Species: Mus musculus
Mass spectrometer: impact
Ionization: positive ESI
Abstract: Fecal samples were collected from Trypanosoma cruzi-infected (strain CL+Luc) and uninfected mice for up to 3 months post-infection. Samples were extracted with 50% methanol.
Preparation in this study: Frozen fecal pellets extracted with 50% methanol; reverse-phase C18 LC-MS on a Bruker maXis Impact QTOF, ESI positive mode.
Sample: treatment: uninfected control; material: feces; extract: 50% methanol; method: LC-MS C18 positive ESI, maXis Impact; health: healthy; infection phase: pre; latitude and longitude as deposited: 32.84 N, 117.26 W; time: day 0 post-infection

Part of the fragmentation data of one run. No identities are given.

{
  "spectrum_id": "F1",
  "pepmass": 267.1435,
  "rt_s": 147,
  "peak_mz": [72.0860,74.0661,84.0497,84.0870,86.1024,91.0595,103.0596,107.0551,110.0761,120.0856,121.0890,127.0928,129.1078,131.0523,132.0854,136.0797,149.0648,158.0983,166.0902,167.0954,175.1251,176.1131],
  "i": [4,13,4,7,3,3,5,4,10,100,8,3,4,4,3,5,3,5,23,3,3,3]
}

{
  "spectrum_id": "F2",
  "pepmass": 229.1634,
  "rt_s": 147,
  "peak_mz": [69.0770,70.0710,71.0750,72.0867,83.0648,84.0864,86.1018,87.1044,110.0763,112.0923,116.0758,117.0784,120.0854,129.1077,130.0689,130.0979,142.1003,147.1158,156.0812,158.0947,159.0933,175.1232],
  "i": [6,37,3,22,3,15,100,3,13,3,100,4,7,3,3,11,2,6,4,8,3,19]
}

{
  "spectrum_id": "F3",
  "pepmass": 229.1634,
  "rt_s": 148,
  "peak_mz": [69.0765,70.0714,72.0873,84.0861,86.1018,87.1056,103.0602,110.0753,112.0917,116.0751,117.0787,120.0860,129.1082,130.0937,158.0968,175.1230,176.1252],
  "i": [6,34,11,9,88,3,2,12,2,100,6,2,2,6,6,17,2]
}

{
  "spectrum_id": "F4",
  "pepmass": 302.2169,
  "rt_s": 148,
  "peak_mz": [70.0721,72.0874,84.0863,86.1013,87.1030,102.0609,102.0964,110.0775,114.0973,116.0750,120.0853,126.0962,129.1078,130.0925,136.0665,137.0684,147.1165,159.1170,175.1226,185.1689,187.1113,203.1423],
  "i": [12,31,16,100,6,6,14,18,9,9,6,8,21,9,62,19,9,42,6,41,37,9]
}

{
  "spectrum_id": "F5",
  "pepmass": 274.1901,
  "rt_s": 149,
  "peak_mz": [70.0710,72.0871,84.0860,86.1009,110.0751,115.0908,116.0752,120.0854,121.0690,129.1069,130.0913,132.1064,136.0797,143.0846,147.1170,153.0677,156.0808,157.1383,158.0967,175.1235,203.1434,218.1524],
  "i": [16,50,34,38,27,16,46,11,10,100,39,34,15,10,31,9,17,11,11,32,13,13]
}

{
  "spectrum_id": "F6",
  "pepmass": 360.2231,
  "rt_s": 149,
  "peak_mz": [72.0873,84.0497,84.0859,86.1021,110.0758,129.1064,130.0917,136.0685,143.1222,147.1170,148.0643,173.0964,184.1124,185.1682,187.1484,213.1642,215.1426,232.1107,260.1081,261.1494,278.1187,304.0951],
  "i": [29,12,16,100,17,43,17,9,16,10,34,9,10,59,10,10,10,12,15,32,25,77]
}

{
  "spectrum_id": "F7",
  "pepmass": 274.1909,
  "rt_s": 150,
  "peak_mz": [70.0712,72.0870,84.0507,84.0860,86.1021,110.0752,115.0915,116.0749,120.0858,121.0704,129.1065,130.0916,132.1064,136.0813,141.1074,143.0849,147.1187,156.0815,157.1382,175.1239,203.1431,218.1535],
  "i": [33,27,17,58,40,49,26,47,32,11,100,35,46,22,17,12,35,13,20,20,16,17]
}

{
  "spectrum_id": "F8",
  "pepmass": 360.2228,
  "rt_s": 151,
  "peak_mz": [72.0872,84.0498,84.0865,86.0405,86.1024,102.0607,110.0759,129.1071,130.0542,130.0910,136.0803,140.0750,143.1225,147.1176,148.0651,175.1229,185.1696,187.1486,260.1055,261.1467,278.1155,304.0967],
  "i": [21,20,28,21,100,13,15,32,13,13,12,15,25,18,47,12,72,15,32,44,28,84]
}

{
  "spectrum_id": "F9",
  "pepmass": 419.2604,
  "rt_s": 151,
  "peak_mz": [72.0870,86.1020,101.0758,110.0758,116.0758,120.0693,128.1111,129.1079,130.0552,143.1225,147.1170,148.0647,171.1174,173.1331,174.1363,185.1694,187.1482,189.0905,201.1273,217.1233,219.1372,247.1307],
  "i": [12,15,6,5,4,5,6,7,4,26,5,8,12,100,9,8,6,4,29,5,12,4]
}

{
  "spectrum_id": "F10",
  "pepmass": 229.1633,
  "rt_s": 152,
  "peak_mz": [69.0765,70.0715,72.0864,84.0863,86.1020,87.1041,110.0764,116.0755,117.0780],
  "i": [6,25,2,3,66,3,4,100,4]
}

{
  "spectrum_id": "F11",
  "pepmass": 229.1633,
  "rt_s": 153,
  "peak_mz": [69.0763,70.0713,72.0877,84.0866,86.1018,87.1056,110.0764,116.0753,117.0783],
  "i": [7,31,2,5,66,2,3,100,4]
}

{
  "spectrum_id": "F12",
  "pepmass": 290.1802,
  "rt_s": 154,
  "peak_mz": [72.0869,74.0664,84.0493,84.0879,86.0675,86.1020,110.0756,113.0750,120.0859,129.1066,130.0901,131.0867,132.1068,136.0798,143.1224,144.1263,147.1176,158.0945,159.0814,162.0587,171.1179,189.1273],
  "i": [39,30,8,14,7,63,16,13,8,11,8,21,63,12,100,11,12,7,11,8,10,34]
}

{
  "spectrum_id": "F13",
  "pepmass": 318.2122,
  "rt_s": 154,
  "peak_mz": [72.0865,74.0663,84.0494,84.0861,86.1019,101.0764,102.0602,110.0759,116.0752,128.1109,129.1072,130.0705,132.1059,143.1213,147.1176,155.1225,158.0965,161.0950,173.1325,174.1369,175.1229,201.1271],
  "i": [16,9,6,4,12,10,4,8,10,17,13,4,11,5,5,6,4,6,100,7,5,7]
}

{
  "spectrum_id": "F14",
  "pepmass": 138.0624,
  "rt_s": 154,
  "peak_mz": [78.0398,79.0481,80.0542,96.0492,108.0488,110.0631,111.0387,124.0434,138.0595],
  "i": [33,29,5,29,12,3,4,9,100]
}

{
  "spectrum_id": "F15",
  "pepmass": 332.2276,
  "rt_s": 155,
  "peak_mz": [72.0868,84.0499,84.0859,86.1019,87.1050,102.0593,110.0747,120.0699,129.1073,130.0906,132.1064,142.0907,147.1167,155.0862,156.0813,159.0958,173.0959,185.1692,187.1119,197.1305,199.1827,233.1525],
  "i": [26,8,10,100,8,17,8,6,9,11,11,5,6,14,6,8,17,32,11,5,8,9]
}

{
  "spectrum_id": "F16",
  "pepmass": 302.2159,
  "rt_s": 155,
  "peak_mz": [70.0713,72.0872,74.0658,84.0500,84.0860,86.1022,100.0811,101.0764,102.0959,110.0750,127.0912,129.1076,130.0907,132.1074,145.1014,147.1167,169.1374,173.0972,185.1684,187.1108,203.1420,245.1316],
  "i": [8,36,22,12,14,100,29,10,7,20,10,14,14,30,63,13,8,9,30,10,21,10]
}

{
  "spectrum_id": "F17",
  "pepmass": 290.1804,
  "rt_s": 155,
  "peak_mz": [70.0715,72.0875,74.0657,84.0496,84.0857,86.1017,110.0763,113.0744,120.0851,129.1070,130.0910,131.0859,132.1065,133.1082,143.1221,144.1239,147.1166,159.0832,162.0603,171.1162,175.1226,189.1266],
  "i": [6,29,26,5,12,51,14,11,10,5,9,27,76,5,100,8,6,11,5,5,10,30]
}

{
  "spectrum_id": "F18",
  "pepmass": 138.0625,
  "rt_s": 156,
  "peak_mz": [78.0399,79.0467,80.0502,92.0540,96.0497,108.0481,111.0368,124.0442,138.0597],
  "i": [37,26,5,6,41,11,4,15,100]
}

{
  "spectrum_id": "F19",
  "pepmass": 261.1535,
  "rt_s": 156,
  "peak_mz": [70.0719,84.0500,84.0861,86.1021,110.0763,117.0632,120.0857,130.0686,130.0925,132.0846,136.0802,142.0687,144.0845,145.0867,156.0818,159.0962,160.1001,169.0897,170.0645,175.1212,188.0741,198.1160],
  "i": [8,47,23,76,28,7,24,27,9,57,8,23,75,12,10,100,11,8,68,8,13,13]
}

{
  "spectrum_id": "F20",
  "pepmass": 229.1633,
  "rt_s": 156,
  "peak_mz": [69.0761,70.0715,72.0866,84.0863,86.1021,116.0755,117.0786,129.1073,130.0905,132.1064],
  "i": [3,34,35,7,67,100,4,2,4,3]
}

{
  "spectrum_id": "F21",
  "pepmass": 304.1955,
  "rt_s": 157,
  "peak_mz": [72.0867,74.0661,84.0871,86.1019,100.0809,101.0763,110.0754,113.0753,116.0751,127.0920,129.1072,130.0886,132.1064,136.0791,145.1018,147.1169,156.0808,173.0968,203.1434,217.1372,233.1530,245.1310],
  "i": [12,31,11,45,39,18,27,8,9,8,8,8,41,8,100,7,7,16,14,11,8,23]
}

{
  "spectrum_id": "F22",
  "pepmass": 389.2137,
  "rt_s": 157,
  "peak_mz": [83.0657,84.0502,86.1018,101.0750,102.0589,129.0701,129.1073,132.1064,143.1225,159.0832,167.0848,173.1325,187.0765,195.0799,197.1324,201.1267,212.1053,213.0906,230.1163,240.1029,243.1371,371.1957],
  "i": [35,100,89,35,64,97,34,83,27,35,75,49,25,76,54,46,100,54,36,27,76,48]
}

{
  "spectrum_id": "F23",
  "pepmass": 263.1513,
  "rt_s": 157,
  "peak_mz": [70.0715,72.0868,84.0499,84.0864,86.1019,110.0752,115.0588,120.0853,129.1063,130.0697,132.0852,133.0360,137.0641,142.0688,144.0849,159.0961,160.0985,170.0640,175.1252,179.0734,188.0737,250.1467],
  "i": [6,7,6,8,32,11,4,12,4,8,17,4,100,7,21,27,4,21,5,8,5,8]
}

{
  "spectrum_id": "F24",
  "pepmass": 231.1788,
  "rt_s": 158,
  "peak_mz": [69.0757,70.0713,72.0870,73.0907,84.0864,86.1020,87.1051,110.0751,116.0755,117.0781,132.1061],
  "i": [3,35,87,3,3,62,4,2,100,5,7]
}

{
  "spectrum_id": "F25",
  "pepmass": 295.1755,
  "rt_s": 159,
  "peak_mz": [69.0760,72.0878,84.0506,84.0863,86.1021,87.1062,91.0596,98.0297,110.0761,119.0533,120.0853,123.0485,129.1062,130.0910,136.0804,143.0500,147.1166,165.0586,166.0920,182.0843,201.1273,246.1832],
  "i": [6,8,5,24,100,7,4,4,12,6,20,8,18,29,42,5,27,19,4,8,9,10]
}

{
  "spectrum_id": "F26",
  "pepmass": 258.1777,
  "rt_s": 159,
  "peak_mz": [70.0716,72.0879,84.0501,84.0862,86.1022,110.0762,112.0911,115.0900,116.0757,127.0917,129.1056,130.0933,138.0959,155.1224,158.0970,170.0649,175.1227,182.1322,183.1175,188.0747,200.1404,244.1703],
  "i": [29,38,64,29,100,37,11,11,35,10,12,25,47,20,46,18,54,30,68,13,18,15]
}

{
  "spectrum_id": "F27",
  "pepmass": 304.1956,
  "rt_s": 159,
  "peak_mz": [70.0711,72.0867,84.0507,84.0869,86.1022,100.0812,110.0762,113.0764,116.0754,120.0860,129.1056,130.0917,132.1049,133.0368,137.1132,145.1017,147.1176,150.0635,161.0797,175.1233,221.1670,264.2120],
  "i": [19,40,21,45,100,33,52,54,39,19,37,34,30,17,34,90,26,44,18,17,20,18]
}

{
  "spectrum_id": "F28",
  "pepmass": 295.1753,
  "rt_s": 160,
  "peak_mz": [69.0771,70.0728,72.0872,84.0493,84.0861,86.1019,87.1045,98.0290,110.0765,119.0540,120.0857,123.0477,129.1070,130.0912,136.0801,137.0833,147.0482,147.1169,156.0801,165.0586,166.0903,182.0859],
  "i": [10,8,6,4,24,100,5,4,12,7,18,11,18,20,41,3,8,13,4,18,6,9]
}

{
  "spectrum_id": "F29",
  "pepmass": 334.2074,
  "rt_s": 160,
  "peak_mz": [74.0661,84.0496,86.1020,102.0602,110.0749,112.0804,129.1074,130.0908,131.0919,132.1064,136.0800,155.0861,157.1024,169.1380,173.0966,175.1120,187.1477,197.1327,203.1064,233.1534,243.1363,272.1645],
  "i": [15,12,27,29,7,13,5,100,7,25,10,8,14,6,23,32,9,12,8,18,8,5]
}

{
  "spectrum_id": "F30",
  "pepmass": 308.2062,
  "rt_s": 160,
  "peak_mz": [72.0868,84.0868,86.1022,110.0758,129.1062,130.0914,137.1118,138.1154,147.1173,150.0628,156.0798,159.0818,205.1732,220.1854,221.1684,222.1716,222.1993,262.1943,264.2100,265.2126,266.1905,267.1931],
  "i": [8,11,9,9,7,9,100,9,7,14,5,5,7,12,46,6,6,19,72,8,42,6]
}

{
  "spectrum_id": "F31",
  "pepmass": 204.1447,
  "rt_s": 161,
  "peak_mz": [77.0449,84.0865,86.1011,91.0599,93.0755,95.0561,102.0517,103.0590,104.0568,105.0494,110.0744,119.0769,120.0856,121.0874,130.0724,130.0925,132.0488,132.0870,147.1164,160.0440,178.0540],
  "i": [5,31,14,8,4,7,2,52,4,9,3,4,100,3,3,21,45,2,8,10,52]
}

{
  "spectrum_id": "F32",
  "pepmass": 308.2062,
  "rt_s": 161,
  "peak_mz": [72.0867,84.0491,84.0863,86.1022,110.0765,113.0756,129.1067,130.0904,137.1117,138.1154,150.0625,156.0807,159.0818,205.1724,220.1844,221.1677,222.1737,222.1987,262.1946,264.2107,265.2134,266.1897],
  "i": [4,5,15,16,13,6,11,9,100,8,11,6,4,7,11,42,7,6,14,60,9,33]
}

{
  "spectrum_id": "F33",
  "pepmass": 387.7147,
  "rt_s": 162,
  "peak_mz": [70.0718,84.0498,84.0856,86.1018,102.0595,129.1068,130.0918,132.1060,141.0698,143.0488,147.1172,157.1028,159.0816,167.0873,185.0585,187.0760,197.1323,201.1274,226.1571,239.1062,244.1690,331.2008],
  "i": [23,14,13,35,24,25,20,20,12,14,36,13,13,14,14,13,15,17,16,17,100,28]
}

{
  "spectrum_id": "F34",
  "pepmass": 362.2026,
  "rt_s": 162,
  "peak_mz": [74.0664,84.0502,86.1020,101.0765,102.0599,110.0760,112.0803,129.1069,132.1061,140.0751,141.0725,142.0903,158.0851,159.0803,168.0701,185.0968,197.1325,199.1838,203.1068,204.1115,231.1016,243.1377],
  "i": [13,17,47,13,24,9,6,7,23,64,10,8,17,9,21,22,28,9,100,8,20,34]
}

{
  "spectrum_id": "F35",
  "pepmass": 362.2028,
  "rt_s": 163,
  "peak_mz": [74.0665,84.0501,86.1021,101.0763,102.0602,110.0766,112.0809,130.0904,132.1066,140.0753,141.0730,158.0866,159.0818,168.0693,185.0968,197.1324,199.1842,203.1063,204.1091,231.1012,243.1377,247.1322],
  "i": [14,22,85,15,29,10,6,8,31,70,9,18,14,18,20,29,13,100,6,18,31,7]
}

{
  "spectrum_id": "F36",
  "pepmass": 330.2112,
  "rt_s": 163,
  "peak_mz": [70.0719,72.0870,84.0866,86.1017,102.0600,110.0760,116.0751,127.0917,129.1069,130.0911,147.1176,152.0748,156.0814,169.1022,173.0956,187.1118,198.0814,215.1061,217.1221,218.1244,282.1846,328.1906],
  "i": [41,14,10,87,13,58,30,16,14,19,11,31,11,13,23,10,20,11,100,11,38,19]
}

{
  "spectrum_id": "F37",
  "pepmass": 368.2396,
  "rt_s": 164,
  "peak_mz": [70.0719,84.0858,86.1012,102.0593,110.0763,111.0782,120.0855,129.1070,130.0910,136.0803,138.0716,147.1192,156.0825,159.1164,162.0591,164.1222,178.1374,182.0853,209.1435,223.1585,237.1375,251.1535],
  "i": [7,6,11,5,100,5,10,10,8,18,8,7,8,14,16,29,20,5,33,23,12,7]
}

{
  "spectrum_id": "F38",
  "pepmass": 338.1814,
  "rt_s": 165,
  "peak_mz": [70.0711,72.0870,84.0502,84.0873,86.1021,110.0763,113.0758,119.0532,120.0864,123.0499,129.1066,130.0916,136.0802,147.1174,165.0591,169.1376,182.0854,193.1011,197.1334,201.1269,229.1201,239.1065],
  "i": [14,32,8,20,21,22,12,10,15,8,32,28,100,32,38,18,59,26,9,12,9,19]
}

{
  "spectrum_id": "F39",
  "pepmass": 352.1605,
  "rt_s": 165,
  "peak_mz": [72.0864,84.0498,84.0860,86.1025,102.0601,110.0769,120.0855,121.0900,124.0444,129.1069,130.0916,136.0807,141.0704,143.1221,147.1159,150.0619,159.0816,166.0910,173.1322,187.0755,231.1154,251.1120],
  "i": [11,16,11,10,29,9,100,7,7,14,9,14,33,18,11,8,35,29,8,6,6,7]
}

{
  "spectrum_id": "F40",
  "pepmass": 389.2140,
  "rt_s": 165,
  "peak_mz": [70.0712,84.0499,84.0852,86.1019,102.0595,129.1074,130.0907,132.1065,136.0800,141.0703,143.1229,147.1169,155.0860,159.0806,171.1179,173.0957,187.0756,187.1497,189.1277,203.1418,248.1637,345.2166],
  "i": [24,24,25,83,60,41,52,72,23,61,44,46,28,100,29,84,76,23,23,27,46,47]
}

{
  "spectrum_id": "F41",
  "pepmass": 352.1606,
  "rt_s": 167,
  "peak_mz": [72.0860,84.0500,84.0865,86.1016,102.0597,110.0761,120.0852,129.1065,130.0907,136.0809,141.0698,143.1216,156.0792,159.0804,162.0594,166.0904,173.1333,175.0906,175.1235,182.0845,200.0736,308.1986],
  "i": [13,15,15,21,30,43,100,14,21,18,40,13,11,34,15,65,15,12,11,10,11,10]
}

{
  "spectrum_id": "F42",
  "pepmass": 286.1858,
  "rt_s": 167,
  "peak_mz": [70.0716,72.0872,84.0861,86.1013,110.0757,116.0756,127.0902,129.1063,130.0906,136.0812,141.1040,147.1191,152.0763,155.0861,156.0799,158.0966,173.0963,175.1205,181.0535,214.1002,225.0798,229.1591],
  "i": [97,23,40,51,100,59,71,43,49,18,15,28,19,26,29,23,37,20,66,27,74,27]
}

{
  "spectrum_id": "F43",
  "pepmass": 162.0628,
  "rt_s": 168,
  "peak_mz": [79.0603,89.0439,91.0590,105.0495,106.0701,107.0537,116.0542,117.0586,133.0573,134.0648,135.0698,144.0491,145.0531,162.0595],
  "i": [4,34,2,5,6,14,100,10,8,42,2,65,5,47]
}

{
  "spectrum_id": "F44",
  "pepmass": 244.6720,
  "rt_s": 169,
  "peak_mz": [70.0718,72.0864,84.0860,86.1019,110.0283,112.0922,116.0756,128.1116,129.1080,130.0959,134.0661,144.0465,147.1169,158.0967,162.0594,173.1345,175.1232,202.0197,210.0466,220.0311,228.0589,238.0428],
  "i": [16,14,22,78,9,8,31,9,12,19,12,10,11,16,100,19,58,15,13,10,10,20]
}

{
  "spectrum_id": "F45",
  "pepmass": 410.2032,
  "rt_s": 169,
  "peak_mz": [72.0867,84.0502,102.0601,110.0761,116.0755,120.0867,129.1065,130.0918,136.0805,147.1175,162.0594,165.0590,166.0893,182.0859,190.0542,201.1264,202.1295,208.0639,229.1218,247.1115,293.1179,294.1182],
  "i": [31,12,32,9,7,17,8,6,53,7,100,33,9,55,15,62,9,36,17,40,35,7]
}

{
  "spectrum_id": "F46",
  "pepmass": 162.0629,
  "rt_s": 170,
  "peak_mz": [79.0608,89.0440,90.0463,91.0593,105.0504,106.0697,107.0540,116.0544,117.0590,133.0568,134.0647,144.0497,145.0530,154.0449,162.0595],
  "i": [4,39,2,3,5,6,12,100,7,7,36,57,6,2,42]
}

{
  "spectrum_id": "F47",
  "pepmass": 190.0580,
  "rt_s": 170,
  "peak_mz": [89.0445,91.0588,92.0547,106.0701,107.0541,115.0590,116.0545,117.0585,134.0646,135.0672,144.0492,145.0523,148.0431,162.0596,163.0620],
  "i": [8,2,6,6,7,2,46,4,40,2,60,5,17,100,8]
}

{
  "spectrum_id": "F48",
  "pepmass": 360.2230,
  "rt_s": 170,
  "peak_mz": [70.0716,84.0503,84.0860,86.1024,87.1049,102.0591,110.0792,116.0753,129.1082,132.1061,143.1237,147.1162,157.1378,159.0954,162.0591,175.1221,181.1015,199.1848,200.1338,209.0959,229.1582,247.1306],
  "i": [17,9,6,100,10,6,5,6,7,7,7,6,7,5,6,5,33,33,5,18,23,15]
}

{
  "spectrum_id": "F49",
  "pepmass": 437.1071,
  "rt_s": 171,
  "peak_mz": [116.0764,162.0593,163.0629,190.0539,208.0643,229.1576,230.0460,231.0494,256.0522,264.0219,282.0317,283.0352,300.0421],
  "i": [2,28,4,4,5,3,100,12,2,5,14,2,3]
}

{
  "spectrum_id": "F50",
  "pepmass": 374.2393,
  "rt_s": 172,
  "peak_mz": [70.0706,84.0496,84.0883,86.1020,87.1054,110.0747,116.0738,120.0868,129.1066,130.0545,130.0917,136.0816,147.1154,148.0648,162.0597,169.1382,187.1114,196.0626,199.1844,200.1906,227.1776,261.1483],
  "i": [4,3,4,100,3,4,7,6,6,7,4,6,3,23,5,3,3,3,41,3,4,27]
}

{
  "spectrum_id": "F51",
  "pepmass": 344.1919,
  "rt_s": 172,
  "peak_mz": [70.0717,86.1018,88.0455,110.0753,116.0757,125.0747,129.1070,138.0950,141.1065,155.0869,155.1226,156.1062,162.0601,183.1178,185.0964,200.1438,201.1273,203.1252,213.0898,229.1588,247.1174,309.1462],
  "i": [100,84,23,35,96,16,20,16,40,24,88,21,18,51,71,84,25,17,17,90,42,20]
}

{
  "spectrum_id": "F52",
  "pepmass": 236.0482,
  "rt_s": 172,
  "peak_mz": [84.0870,86.1023,107.0524,110.0770,116.0553,116.0741,120.0854,129.1069,130.0907,134.0648,144.0487,147.1157,161.0535,162.0594,163.0619,187.1479,190.0251,192.0397,202.0219,210.0468,217.9943,220.0331],
  "i": [32,35,8,18,14,7,19,8,23,20,25,11,10,100,11,8,8,11,10,11,8,11]
}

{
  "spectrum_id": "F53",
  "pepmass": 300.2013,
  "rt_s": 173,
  "peak_mz": [70.0714,72.0871,84.0496,84.0861,86.1019,110.0758,116.0751,120.0861,129.1073,130.0897,132.1066,141.1068,142.1099,147.1178,156.0835,157.1385,162.0602,169.1022,175.1243,201.1276,203.1431,226.0475],
  "i": [100,7,4,12,46,13,18,11,9,8,23,97,8,10,4,19,5,23,7,4,22,6]
}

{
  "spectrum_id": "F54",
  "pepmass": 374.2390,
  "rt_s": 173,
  "peak_mz": [70.0708,84.0869,86.1021,110.0755,116.0759,120.0854,129.1072,130.0904,136.0789,147.1166,148.0658,159.0799,196.0640,196.1476,197.1318,199.1835,204.1371,213.0923,224.1407,229.1591,261.1477,262.1463],
  "i": [9,22,100,13,14,18,25,14,13,16,16,7,8,17,7,32,17,7,9,10,23,7]
}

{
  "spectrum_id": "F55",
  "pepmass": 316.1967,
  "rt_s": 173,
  "peak_mz": [70.0712,84.0869,86.1019,87.0611,110.0758,116.0754,120.0847,128.1119,129.1063,130.0898,136.0820,147.1163,156.0816,170.0644,173.1328,174.1372,182.0547,199.1848,201.1296,203.1416,215.1425,229.1593],
  "i": [21,14,94,6,23,57,12,13,19,13,8,9,7,6,100,7,8,11,7,8,7,10]
}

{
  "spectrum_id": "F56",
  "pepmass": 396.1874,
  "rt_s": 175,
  "peak_mz": [74.0663,84.0506,86.1022,101.0753,102.0601,110.0765,120.0858,129.1071,136.0808,140.0752,141.0730,158.0879,159.0811,166.0907,167.0890,168.0693,185.0962,187.1115,203.1065,204.1096,231.1042,277.1234],
  "i": [13,20,21,13,27,20,66,21,26,67,9,19,12,41,13,24,21,14,100,9,17,24]
}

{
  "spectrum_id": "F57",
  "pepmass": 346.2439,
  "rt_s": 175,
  "peak_mz": [70.0717,72.0870,84.0862,86.1021,110.0758,116.0754,120.0851,129.1070,130.0910,141.1067,143.1207,147.1167,150.0624,155.1224,159.0953,171.1528,183.1161,186.1275,199.1843,200.1424,201.1286,262.1435],
  "i": [14,57,13,100,18,26,12,26,18,29,11,21,23,30,15,52,18,11,24,21,24,14]
}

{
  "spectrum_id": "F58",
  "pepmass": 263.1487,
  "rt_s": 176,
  "peak_mz": [70.0711,72.0867,84.0861,91.0592,103.0591,104.0604,110.0762,116.0757,117.0385,120.0855,121.0889,130.0707,145.0330,149.0657,166.0917,170.0638,175.0903,177.0595,221.0592,253.0966],
  "i": [4,9,2,7,11,3,7,22,3,100,7,3,12,3,3,2,5,13,2,3]
}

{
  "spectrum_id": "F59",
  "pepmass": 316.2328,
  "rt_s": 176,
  "peak_mz": [70.0714,72.0871,84.0865,86.1023,110.0759,116.0753,120.0852,128.1115,129.1075,132.0482,150.0600,171.1537,173.1323,174.1354,199.1475,217.1589,231.0802,233.1419,259.1227,277.1329,284.1172,302.1273],
  "i": [11,57,9,75,18,20,8,17,8,8,8,58,96,8,12,23,34,9,44,100,15,36]
}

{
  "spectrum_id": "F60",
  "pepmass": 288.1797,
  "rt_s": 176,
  "peak_mz": [70.0719,72.0872,84.0864,86.1021,87.1056,103.0594,110.0765,116.0754,117.0785,120.0854,127.0907,129.1075,130.0909,140.0860,143.1226,144.1263,147.1167,155.0849,158.0968,175.1232,187.1115,255.1491],
  "i": [17,14,7,72,4,4,7,44,3,40,10,17,7,4,100,7,5,6,4,10,4,10]
}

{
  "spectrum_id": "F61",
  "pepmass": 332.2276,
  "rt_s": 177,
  "peak_mz": [70.0714,74.0668,84.0507,84.0859,86.1022,101.0761,110.0756,116.0757,120.0857,129.1070,130.0902,136.0805,142.1271,143.1229,147.1177,159.0943,162.0588,187.1479,188.1519,215.1428,229.1578,231.1155],
  "i": [9,6,4,5,32,11,6,12,7,5,4,4,19,11,6,6,5,100,7,5,3,4]
}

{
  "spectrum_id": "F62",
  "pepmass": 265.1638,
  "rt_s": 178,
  "peak_mz": [70.0713,72.0870,91.0599,103.0592,110.0760,116.0754,120.0855,121.0887,166.0903],
  "i": [5,19,4,10,4,16,100,10,7]
}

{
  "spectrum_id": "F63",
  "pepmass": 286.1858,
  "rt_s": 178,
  "peak_mz": [70.0709,72.0872,84.0864,86.1021,110.0765,116.0753,120.0851,127.0913,129.1064,130.0917,132.1058,136.0804,143.1223,144.1265,147.1174,156.0801,157.1034,159.0972,175.1233,187.1118,214.1006,255.1489],
  "i": [21,17,10,96,18,81,17,4,52,9,5,5,100,7,8,6,4,4,5,4,10,4]
}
